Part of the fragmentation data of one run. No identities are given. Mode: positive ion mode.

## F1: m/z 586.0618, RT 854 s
MZ=105.0752|INT=7
MZ=106.0669|INT=5
MZ=119.0825|INT=5
MZ=120.0955|INT=5
MZ=125.9893|INT=6
MZ=145.1024|INT=8
MZ=156.0985|INT=7
MZ=165.0925|INT=5
MZ=173.1277|INT=6
MZ=199.1449|INT=8
MZ=201.1308|INT=8
MZ=266.2077|INT=6
MZ=299.1406|INT=5
MZ=325.2133|INT=5
MZ=339.2209|INT=5
MZ=351.0092|INT=6
MZ=391.9828|INT=7
MZ=393.9832|INT=9
MZ=413.9832|INT=7
MZ=455.9853|INT=7
MZ=475.9972|INT=16
MZ=494.0194|INT=5
MZ=558.0127|INT=100
MZ=559.0229|INT=16
MZ=586.0538|INT=25

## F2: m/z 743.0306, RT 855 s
MZ=95.0882|INT=7
MZ=184.0743|INT=60
MZ=185.0767|INT=9
MZ=195.0708|INT=9
MZ=232.0508|INT=6
MZ=246.0686|INT=8
MZ=250.2494|INT=13
MZ=262.2544|INT=100
MZ=263.2562|INT=28
MZ=272.2511|INT=6
MZ=272.2699|INT=7
MZ=280.2651|INT=10
MZ=318.0491|INT=6
MZ=354.1917|INT=11
MZ=355.1982|INT=15
MZ=387.1947|INT=7
MZ=414.2184|INT=21
MZ=415.2236|INT=13
MZ=416.2173|INT=11
MZ=424.2235|INT=6
MZ=426.2187|INT=12
MZ=428.2033|INT=6
MZ=442.2400|INT=7
MZ=516.4809|INT=19
MZ=517.4848|INT=10
MZ=518.4729|INT=7
MZ=534.4860|INT=10
MZ=535.4853|INT=6
MZ=608.4282|INT=9
MZ=627.4574|INT=11
MZ=628.4650|INT=9
MZ=629.4747|INT=11
MZ=696.5359|INT=6
MZ=739.5416|INT=15
MZ=740.5363|INT=8
MZ=740.5744|INT=10

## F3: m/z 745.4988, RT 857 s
MZ=85.0317|INT=8
MZ=121.1045|INT=7
MZ=123.0776|INT=6
MZ=134.9829|INT=8
MZ=135.1160|INT=9
MZ=175.1293|INT=6
MZ=177.1166|INT=10
MZ=184.0745|INT=100
MZ=185.0758|INT=8
MZ=191.1065|INT=9
MZ=239.1058|INT=6
MZ=243.0874|INT=9
MZ=244.2270|INT=6
MZ=249.1867|INT=7
MZ=251.2001|INT=10
MZ=262.2550|INT=40
MZ=263.2661|INT=6
MZ=306.3207|INT=9
MZ=307.2325|INT=7
MZ=311.2540|INT=6
MZ=324.3285|INT=10
MZ=325.3354|INT=10
MZ=383.1730|INT=7
MZ=415.1795|INT=6
MZ=491.2551|INT=50
MZ=492.2677|INT=30
MZ=493.2838|INT=10
MZ=495.2969|INT=35
MZ=496.2999|INT=12
MZ=497.3166|INT=8
MZ=550.5121|INT=32
MZ=551.5164|INT=8
MZ=576.5168|INT=10
MZ=611.4355|INT=6
MZ=617.4482|INT=10
MZ=713.4490|INT=6

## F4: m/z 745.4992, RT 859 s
MZ=109.1032|INT=5
MZ=135.1161|INT=3
MZ=184.0746|INT=38
MZ=185.0469|INT=6
MZ=243.0882|INT=5
MZ=306.3142|INT=4
MZ=307.2293|INT=9
MZ=308.2329|INT=6
MZ=311.2599|INT=12
MZ=491.1938|INT=6
MZ=491.2614|INT=100
MZ=492.2668|INT=34
MZ=493.2594|INT=6
MZ=495.2945|INT=53
MZ=496.2948|INT=14
MZ=550.5237|INT=10
MZ=551.5276|INT=4
MZ=575.4952|INT=4
MZ=583.4373|INT=4

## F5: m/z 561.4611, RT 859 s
MZ=93.0718|INT=7
MZ=105.0685|INT=6
MZ=107.0865|INT=12
MZ=109.1030|INT=17
MZ=119.0856|INT=11
MZ=121.1002|INT=21
MZ=123.1187|INT=17
MZ=131.0859|INT=9
MZ=133.1008|INT=9
MZ=135.1193|INT=27
MZ=145.1013|INT=15
MZ=147.1158|INT=7
MZ=149.1323|INT=26
MZ=159.1210|INT=10
MZ=161.1310|INT=12
MZ=173.1357|INT=9
MZ=187.1484|INT=6
MZ=189.1626|INT=7
MZ=199.1481|INT=8
MZ=201.1680|INT=11
MZ=215.1807|INT=27
MZ=233.1900|INT=31
MZ=237.2212|INT=9
MZ=247.1316|INT=28
MZ=251.2005|INT=9
MZ=303.1593|INT=26
MZ=304.1637|INT=10
MZ=307.2298|INT=23
MZ=308.2230|INT=12
MZ=311.2592|INT=36
MZ=313.2739|INT=9
MZ=325.2775|INT=7
MZ=469.3945|INT=16
MZ=543.4514|INT=16
MZ=544.4354|INT=9
MZ=559.3958|INT=100

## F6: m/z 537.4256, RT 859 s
MZ=79.0569|INT=8
MZ=91.0577|INT=5
MZ=93.0682|INT=12
MZ=95.0880|INT=18
MZ=102.9438|INT=5
MZ=105.0708|INT=11
MZ=107.0509|INT=10
MZ=107.0852|INT=8
MZ=117.0669|INT=5
MZ=119.0874|INT=12
MZ=123.0807|INT=9
MZ=129.0728|INT=8
MZ=130.0724|INT=6
MZ=145.1010|INT=13
MZ=147.1187|INT=53
MZ=148.1226|INT=5
MZ=151.1143|INT=6
MZ=161.1332|INT=10
MZ=162.1394|INT=5
MZ=171.1205|INT=29
MZ=172.1171|INT=6
MZ=189.1290|INT=14
MZ=207.1359|INT=39
MZ=208.1424|INT=5
MZ=256.2659|INT=11
MZ=257.2497|INT=17
MZ=262.2513|INT=8
MZ=281.1778|INT=42
MZ=282.1804|INT=6
MZ=282.2791|INT=26
MZ=283.2557|INT=6
MZ=313.2281|INT=7
MZ=313.2737|INT=100
MZ=314.2822|INT=10
MZ=519.4041|INT=32
MZ=520.4152|INT=13

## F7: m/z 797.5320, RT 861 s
MZ=184.0736|INT=69
MZ=517.2679|INT=16
MZ=519.2921|INT=38
MZ=538.5147|INT=24
MZ=795.5058|INT=100

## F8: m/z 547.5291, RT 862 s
MZ=109.1005|INT=5
MZ=209.2006|INT=3
MZ=210.1876|INT=100
MZ=211.1908|INT=16
MZ=227.2112|INT=23
MZ=228.2105|INT=5
MZ=494.0030|INT=4
MZ=530.4890|INT=3
MZ=545.4468|INT=5

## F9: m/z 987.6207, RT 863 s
MZ=335.2613|INT=42
MZ=336.2622|INT=39
MZ=476.0754|INT=39
MZ=681.3502|INT=100
MZ=682.3468|INT=56
MZ=709.3708|INT=64

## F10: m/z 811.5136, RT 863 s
MZ=184.0759|INT=100
MZ=185.0782|INT=12
MZ=306.2783|INT=5
MZ=533.2710|INT=5
MZ=809.5759|INT=6

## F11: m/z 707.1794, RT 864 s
MZ=105.0716|INT=6
MZ=109.1068|INT=6
MZ=119.0869|INT=5
MZ=134.9823|INT=26
MZ=135.1162|INT=5
MZ=137.1376|INT=5
MZ=147.1185|INT=5
MZ=167.0628|INT=4
MZ=173.1331|INT=4
MZ=184.0374|INT=5
MZ=184.0738|INT=79
MZ=185.0836|INT=6
MZ=223.0668|INT=5
MZ=225.0619|INT=11
MZ=263.2409|INT=4
MZ=273.1859|INT=6
MZ=286.0043|INT=5
MZ=287.0056|INT=5
MZ=299.0661|INT=9
MZ=301.0688|INT=6
MZ=317.2390|INT=4
MZ=355.0667|INT=6
MZ=359.0294|INT=5
MZ=360.0357|INT=5
MZ=361.0269|INT=7
MZ=362.0280|INT=7
MZ=431.0851|INT=5
MZ=573.4805|INT=5
MZ=575.4969|INT=16
MZ=576.5105|INT=6
MZ=595.4693|INT=28
MZ=596.4689|INT=7
MZ=597.4830|INT=12
MZ=704.5786|INT=5
MZ=705.4413|INT=5
MZ=707.1720|INT=100

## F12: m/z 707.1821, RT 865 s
MZ=167.0548|INT=17
MZ=184.0752|INT=32
MZ=223.0648|INT=52
MZ=224.0656|INT=22
MZ=225.0486|INT=30
MZ=226.0466|INT=11
MZ=227.0423|INT=10
MZ=285.0127|INT=25
MZ=286.0116|INT=14
MZ=287.0082|INT=29
MZ=288.0115|INT=8
MZ=297.0825|INT=8
MZ=299.0631|INT=52
MZ=300.0634|INT=43
MZ=301.0587|INT=46
MZ=302.0651|INT=13
MZ=341.0155|INT=9
MZ=343.0179|INT=10
MZ=355.0709|INT=64
MZ=356.0724|INT=60
MZ=357.0682|INT=100
MZ=358.0694|INT=25
MZ=359.0304|INT=43
MZ=360.0310|INT=19
MZ=361.0267|INT=48
MZ=362.0262|INT=12
MZ=363.0196|INT=16
MZ=371.0992|INT=12
MZ=372.1007|INT=11
MZ=373.0988|INT=11
MZ=430.0895|INT=13
MZ=431.0810|INT=21
MZ=432.0869|INT=12
MZ=433.0866|INT=10
MZ=595.4728|INT=14
MZ=597.4816|INT=21

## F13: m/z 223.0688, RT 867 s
MZ=114.9472|INT=16
MZ=119.0027|INT=11
MZ=141.9377|INT=8
MZ=155.9771|INT=16
MZ=164.9483|INT=10
MZ=164.9865|INT=11
MZ=169.0357|INT=37
MZ=191.0011|INT=75
MZ=192.0000|INT=12
MZ=196.9750|INT=12
MZ=197.9814|INT=11
MZ=198.9576|INT=8
MZ=207.0344|INT=99
MZ=208.0341|INT=31
MZ=209.0119|INT=100
MZ=210.0091|INT=15
MZ=211.0140|INT=9
MZ=213.0084|INT=9
MZ=214.9875|INT=23

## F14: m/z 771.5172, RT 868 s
MZ=109.1041|INT=3
MZ=179.1468|INT=6
MZ=184.0753|INT=33
MZ=195.1410|INT=4
MZ=203.0544|INT=4
MZ=249.1866|INT=4
MZ=261.2217|INT=4
MZ=277.1826|INT=7
MZ=277.2193|INT=6
MZ=309.2455|INT=13
MZ=310.2519|INT=7
MZ=313.2751|INT=19
MZ=335.2571|INT=6
MZ=347.2537|INT=3
MZ=364.3259|INT=5
MZ=471.2995|INT=7
MZ=493.2144|INT=6
MZ=493.2775|INT=100
MZ=494.2362|INT=5
MZ=494.2851|INT=23
MZ=495.2774|INT=5
MZ=519.2958|INT=56
MZ=520.2899|INT=15
MZ=521.3003|INT=4
MZ=589.4769|INT=4
MZ=590.4883|INT=4
MZ=609.4626|INT=3
MZ=645.4722|INT=5
MZ=769.4933|INT=6

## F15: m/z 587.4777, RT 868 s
MZ=93.0699|INT=18
MZ=119.0860|INT=27
MZ=121.1022|INT=30
MZ=123.1178|INT=19
MZ=131.0862|INT=19
MZ=133.1041|INT=32
MZ=135.1178|INT=44
MZ=145.1017|INT=30
MZ=147.1159|INT=19
MZ=149.1338|INT=44
MZ=159.1175|INT=29
MZ=163.1506|INT=28
MZ=173.1310|INT=36
MZ=175.1503|INT=41
MZ=185.1359|INT=27
MZ=187.1498|INT=28
MZ=203.1809|INT=31
MZ=217.1940|INT=20
MZ=219.2073|INT=18
MZ=259.2058|INT=40
MZ=261.2230|INT=61
MZ=262.2320|INT=25
MZ=307.2347|INT=19
MZ=309.2429|INT=59
MZ=310.2425|INT=20
MZ=311.2574|INT=22
MZ=335.2582|INT=77
MZ=336.2612|INT=18
MZ=337.2725|INT=22
MZ=475.9867|INT=19
MZ=495.4217|INT=55
MZ=513.4216|INT=23
MZ=558.0187|INT=100
MZ=559.0248|INT=27
MZ=569.4591|INT=45
MZ=570.4665|INT=24

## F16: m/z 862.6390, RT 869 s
MZ=252.2696|INT=10
MZ=256.2660|INT=4
MZ=264.2702|INT=100
MZ=265.2729|INT=21
MZ=282.2793|INT=18
MZ=283.2866|INT=4
MZ=490.4963|INT=3
MZ=502.5008|INT=9
MZ=503.4996|INT=3
MZ=520.5069|INT=37
MZ=521.5103|INT=15
MZ=844.6130|INT=3

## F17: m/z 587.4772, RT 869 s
MZ=95.0863|INT=67
MZ=107.0880|INT=37
MZ=109.1014|INT=56
MZ=119.0879|INT=45
MZ=121.1032|INT=62
MZ=123.1199|INT=44
MZ=131.0866|INT=30
MZ=133.1023|INT=67
MZ=135.1191|INT=94
MZ=145.1020|INT=59
MZ=147.1182|INT=81
MZ=149.1354|INT=64
MZ=159.1166|INT=35
MZ=161.1340|INT=64
MZ=163.1509|INT=43
MZ=173.1342|INT=54
MZ=175.1497|INT=34
MZ=185.1339|INT=33
MZ=187.1502|INT=39
MZ=189.1638|INT=35
MZ=191.1818|INT=34
MZ=213.1606|INT=30
MZ=215.1809|INT=31
MZ=217.1940|INT=32
MZ=259.2058|INT=33
MZ=261.2214|INT=69
MZ=307.2276|INT=30
MZ=309.2420|INT=97
MZ=311.2579|INT=34
MZ=335.2601|INT=88
MZ=337.2689|INT=41
MZ=495.4176|INT=51
MZ=513.4267|INT=44
MZ=558.0129|INT=60
MZ=569.4561|INT=100
MZ=570.4567|INT=36

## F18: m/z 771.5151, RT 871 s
MZ=127.0419|INT=3
MZ=184.0768|INT=5
MZ=185.0451|INT=3
MZ=203.0543|INT=4
MZ=243.0863|INT=5
MZ=277.2160|INT=3
MZ=309.2427|INT=9
MZ=310.2469|INT=3
MZ=313.2749|INT=3
MZ=335.2567|INT=5
MZ=471.2916|INT=4
MZ=491.2609|INT=18
MZ=492.2610|INT=3
MZ=493.2773|INT=100
MZ=494.2815|INT=27
MZ=495.2863|INT=4
MZ=519.2921|INT=45
MZ=520.2944|INT=12
MZ=521.3059|INT=9
MZ=589.4820|INT=3

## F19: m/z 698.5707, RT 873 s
MZ=94.0655|INT=8
MZ=135.1157|INT=5
MZ=137.1114|INT=4
MZ=147.1133|INT=5
MZ=175.1465|INT=6
MZ=217.1976|INT=5
MZ=223.0639|INT=6
MZ=233.2267|INT=8
MZ=257.1872|INT=4
MZ=261.2217|INT=4
MZ=262.2130|INT=6
MZ=262.2542|INT=100
MZ=263.2581|INT=10
MZ=264.2606|INT=4
MZ=277.2047|INT=4
MZ=280.2633|INT=15
MZ=281.2667|INT=5
MZ=299.0639|INT=6
MZ=313.2781|INT=6
MZ=337.2638|INT=10
MZ=500.4881|INT=5
MZ=501.4944|INT=4
MZ=503.5034|INT=4
MZ=518.4891|INT=6
MZ=573.4871|INT=10
MZ=575.5041|INT=12
MZ=598.4995|INT=6

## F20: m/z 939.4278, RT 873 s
MZ=184.0761|INT=5
MZ=491.2581|INT=12
MZ=494.2708|INT=6
MZ=521.3021|INT=7
MZ=771.5008|INT=100
MZ=772.5085|INT=43
MZ=773.5119|INT=14
MZ=936.5804|INT=5

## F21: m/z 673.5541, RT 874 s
MZ=107.0856|INT=5
MZ=109.1003|INT=5
MZ=121.1015|INT=4
MZ=135.1194|INT=6
MZ=145.1029|INT=8
MZ=149.1377|INT=4
MZ=163.1496|INT=7
MZ=175.1110|INT=4
MZ=189.1679|INT=4
MZ=213.1651|INT=5
MZ=215.1831|INT=8
MZ=223.1577|INT=4
MZ=227.1454|INT=5
MZ=228.1499|INT=4
MZ=231.1693|INT=6
MZ=233.1895|INT=5
MZ=245.1510|INT=19
MZ=255.1790|INT=8
MZ=261.1813|INT=4
MZ=265.2474|INT=6
MZ=285.1881|INT=4
MZ=309.2585|INT=61
MZ=310.2693|INT=8
MZ=319.2369|INT=4
MZ=337.2536|INT=39
MZ=338.2541|INT=8
MZ=353.2459|INT=4
MZ=355.2008|INT=5
MZ=355.2641|INT=100
MZ=356.2688|INT=33
MZ=357.2787|INT=12
MZ=401.2514|INT=4
MZ=548.4070|INT=4
MZ=671.4904|INT=7
MZ=671.5552|INT=5

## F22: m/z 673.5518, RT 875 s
MZ=107.0884|INT=5
MZ=123.0794|INT=4
MZ=145.1019|INT=11
MZ=147.1198|INT=5
MZ=149.1325|INT=9
MZ=159.1169|INT=4
MZ=161.1330|INT=6
MZ=181.0885|INT=5
MZ=201.1626|INT=6
MZ=209.1340|INT=4
MZ=215.1815|INT=12
MZ=216.1848|INT=5
MZ=227.1440|INT=12
MZ=229.1627|INT=9
MZ=231.1727|INT=4
MZ=237.1606|INT=5
MZ=241.1623|INT=8
MZ=245.1521|INT=19
MZ=246.1575|INT=5
MZ=247.1719|INT=4
MZ=247.2524|INT=7
MZ=255.1838|INT=4
MZ=259.1693|INT=5
MZ=261.1811|INT=4
MZ=265.2543|INT=4
MZ=273.1835|INT=5
MZ=295.2446|INT=4
MZ=309.2576|INT=60
MZ=310.2604|INT=17
MZ=319.2438|INT=8
MZ=337.2513|INT=48
MZ=338.2574|INT=8
MZ=355.2635|INT=100
MZ=356.2691|INT=28
MZ=357.2793|INT=10
MZ=373.2717|INT=8

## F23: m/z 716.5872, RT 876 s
MZ=95.0840|INT=5
MZ=119.0850|INT=4
MZ=121.1024|INT=5
MZ=123.1158|INT=4
MZ=133.1062|INT=5
MZ=135.1189|INT=6
MZ=147.1175|INT=5
MZ=149.1357|INT=7
MZ=165.1265|INT=4
MZ=169.0228|INT=3
MZ=184.0740|INT=37
MZ=219.2095|INT=7
MZ=247.2414|INT=9
MZ=262.2558|INT=10
MZ=263.2472|INT=4
MZ=264.2665|INT=16
MZ=265.2688|INT=5
MZ=272.2589|INT=24
MZ=275.2145|INT=4
MZ=277.2121|INT=4
MZ=282.2802|INT=38
MZ=291.1971|INT=4
MZ=293.1968|INT=4
MZ=293.2182|INT=4
MZ=300.2868|INT=7
MZ=505.3780|INT=4
MZ=518.5001|INT=4
MZ=536.5027|INT=100
MZ=537.5049|INT=40
MZ=538.5156|INT=6
MZ=554.5178|INT=20
MZ=555.5129|INT=6
MZ=557.5344|INT=4
MZ=603.4515|INT=7
MZ=604.4644|INT=4
MZ=714.5607|INT=4

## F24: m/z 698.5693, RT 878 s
MZ=250.2535|INT=7
MZ=262.2537|INT=100
MZ=263.2576|INT=20
MZ=280.2650|INT=14
MZ=500.4788|INT=4
MZ=518.4916|INT=7
MZ=519.4963|INT=4
MZ=680.5453|INT=3

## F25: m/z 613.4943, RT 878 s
MZ=107.0900|INT=27
MZ=109.1028|INT=36
MZ=119.0880|INT=27
MZ=121.1033|INT=26
MZ=133.1035|INT=32
MZ=135.1196|INT=63
MZ=145.1033|INT=24
MZ=147.1161|INT=19
MZ=149.1343|INT=25
MZ=159.1204|INT=46
MZ=161.1364|INT=27
MZ=163.1497|INT=20
MZ=167.0544|INT=23
MZ=173.1340|INT=44
MZ=175.1484|INT=35
MZ=187.1461|INT=34
MZ=199.1482|INT=20
MZ=239.0953|INT=20
MZ=241.1925|INT=24
MZ=243.2134|INT=21
MZ=259.2072|INT=59
MZ=261.2210|INT=70
MZ=262.2325|INT=23
MZ=277.2210|INT=21
MZ=285.0095|INT=20
MZ=299.2404|INT=26
MZ=313.2527|INT=22
MZ=317.2431|INT=26
MZ=333.2397|INT=42
MZ=335.2598|INT=100
MZ=337.2748|INT=54
MZ=355.0662|INT=23
MZ=489.3556|INT=21
MZ=521.4393|INT=30
MZ=595.4706|INT=52
MZ=596.4728|INT=28

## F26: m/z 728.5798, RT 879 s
MZ=108.0831|INT=4
MZ=147.1190|INT=6
MZ=161.1364|INT=4
MZ=184.0764|INT=27
MZ=184.1232|INT=3
MZ=211.1478|INT=5
MZ=217.1958|INT=4
MZ=238.2254|INT=4
MZ=247.2441|INT=7
MZ=255.1206|INT=3
MZ=259.2431|INT=20
MZ=262.2568|INT=19
MZ=263.2601|INT=5
MZ=264.2706|INT=7
MZ=272.2560|INT=15
MZ=273.2619|INT=3
MZ=275.2119|INT=4
MZ=276.2684|INT=100
MZ=277.2177|INT=7
MZ=277.2705|INT=22
MZ=294.2765|INT=13
MZ=309.2298|INT=4
MZ=313.2803|INT=4
MZ=339.1147|INT=3
MZ=339.3158|INT=4
MZ=365.1937|INT=3
MZ=368.3200|INT=8
MZ=505.3871|INT=5
MZ=507.3991|INT=4
MZ=530.4931|INT=14
MZ=531.4937|INT=9
MZ=532.4943|INT=8
MZ=548.4951|INT=9
MZ=549.4683|INT=3
MZ=622.0247|INT=13
MZ=710.5363|INT=4

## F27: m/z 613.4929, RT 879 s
MZ=95.0868|INT=34
MZ=107.0866|INT=26
MZ=109.1020|INT=45
MZ=119.0858|INT=23
MZ=121.1021|INT=36
MZ=123.1188|INT=28
MZ=131.0871|INT=25
MZ=133.1022|INT=43
MZ=135.1184|INT=40
MZ=145.1021|INT=25
MZ=147.1174|INT=32
MZ=149.1333|INT=42
MZ=159.1194|INT=33
MZ=161.1328|INT=28
MZ=163.1492|INT=35
MZ=173.1337|INT=41
MZ=175.1495|INT=28
MZ=185.1322|INT=17
MZ=187.1498|INT=31
MZ=189.1639|INT=16
MZ=201.1644|INT=22
MZ=243.2084|INT=19
MZ=259.2069|INT=48
MZ=261.2209|INT=59
MZ=263.2402|INT=15
MZ=273.2203|INT=15
MZ=287.2366|INT=17
MZ=333.2419|INT=29
MZ=335.2589|INT=100
MZ=336.2620|INT=25
MZ=337.2734|INT=45
MZ=521.4344|INT=26
MZ=539.4427|INT=25
MZ=543.4045|INT=15
MZ=595.4708|INT=47
MZ=596.4737|INT=25

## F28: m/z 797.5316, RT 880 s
MZ=335.2585|INT=7
MZ=497.3091|INT=4
MZ=519.2916|INT=100
MZ=520.2957|INT=30
MZ=521.3008|INT=5

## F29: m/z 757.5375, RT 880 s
MZ=93.0714|INT=9
MZ=95.0844|INT=11
MZ=105.0693|INT=8
MZ=107.0864|INT=11
MZ=109.1013|INT=5
MZ=119.0872|INT=7
MZ=121.1032|INT=16
MZ=133.1030|INT=14
MZ=135.1197|INT=14
MZ=145.1022|INT=8
MZ=147.1192|INT=9
MZ=149.1370|INT=13
MZ=157.1035|INT=6
MZ=159.1192|INT=9
MZ=161.1340|INT=5
MZ=173.1373|INT=8
MZ=183.1148|INT=6
MZ=184.0746|INT=100
MZ=185.0818|INT=8
MZ=199.1513|INT=6
MZ=233.1632|INT=5
MZ=261.2247|INT=18
MZ=293.2139|INT=9
MZ=301.2162|INT=8
MZ=315.2340|INT=7
MZ=317.2485|INT=6
MZ=333.2446|INT=7
MZ=335.2590|INT=28
MZ=351.2339|INT=6
MZ=369.2379|INT=6
MZ=387.2551|INT=7
MZ=461.2916|INT=6
MZ=595.4598|INT=8
MZ=628.4626|INT=9
MZ=629.4758|INT=8
MZ=739.5135|INT=5

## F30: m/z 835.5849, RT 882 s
MZ=109.1046|INT=10
MZ=115.0809|INT=4
MZ=121.1012|INT=5
MZ=123.1179|INT=6
MZ=133.1025|INT=10
MZ=135.1197|INT=7
MZ=145.1044|INT=4
MZ=149.1313|INT=9
MZ=159.1164|INT=4
MZ=161.1376|INT=12
MZ=163.1522|INT=4
MZ=173.1304|INT=4
MZ=184.0747|INT=53
MZ=185.0755|INT=6
MZ=185.1320|INT=4
MZ=187.1513|INT=6
MZ=211.1495|INT=4
MZ=233.1747|INT=4
MZ=241.1982|INT=5
MZ=243.2168|INT=9
MZ=244.2179|INT=5
MZ=259.2067|INT=13
MZ=260.2203|INT=4
MZ=261.2221|INT=25
MZ=262.2222|INT=4
MZ=281.2161|INT=4
MZ=317.2448|INT=4
MZ=333.2383|INT=8
MZ=335.2573|INT=100
MZ=336.2603|INT=18
MZ=337.2742|INT=14
MZ=377.1420|INT=7
MZ=575.5020|INT=4
MZ=595.4596|INT=8
MZ=613.4774|INT=11
MZ=614.4836|INT=7

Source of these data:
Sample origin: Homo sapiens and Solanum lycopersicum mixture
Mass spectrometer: maXis
Study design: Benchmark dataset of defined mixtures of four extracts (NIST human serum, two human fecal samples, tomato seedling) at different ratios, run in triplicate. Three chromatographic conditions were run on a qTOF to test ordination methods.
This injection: extract: 70/30 methanol/water, SPE Oasis HLB; material: mixture of human serum (NIST SRM 1950), human fecal extracts and tomato seedling extract; serum percent: 0
Study: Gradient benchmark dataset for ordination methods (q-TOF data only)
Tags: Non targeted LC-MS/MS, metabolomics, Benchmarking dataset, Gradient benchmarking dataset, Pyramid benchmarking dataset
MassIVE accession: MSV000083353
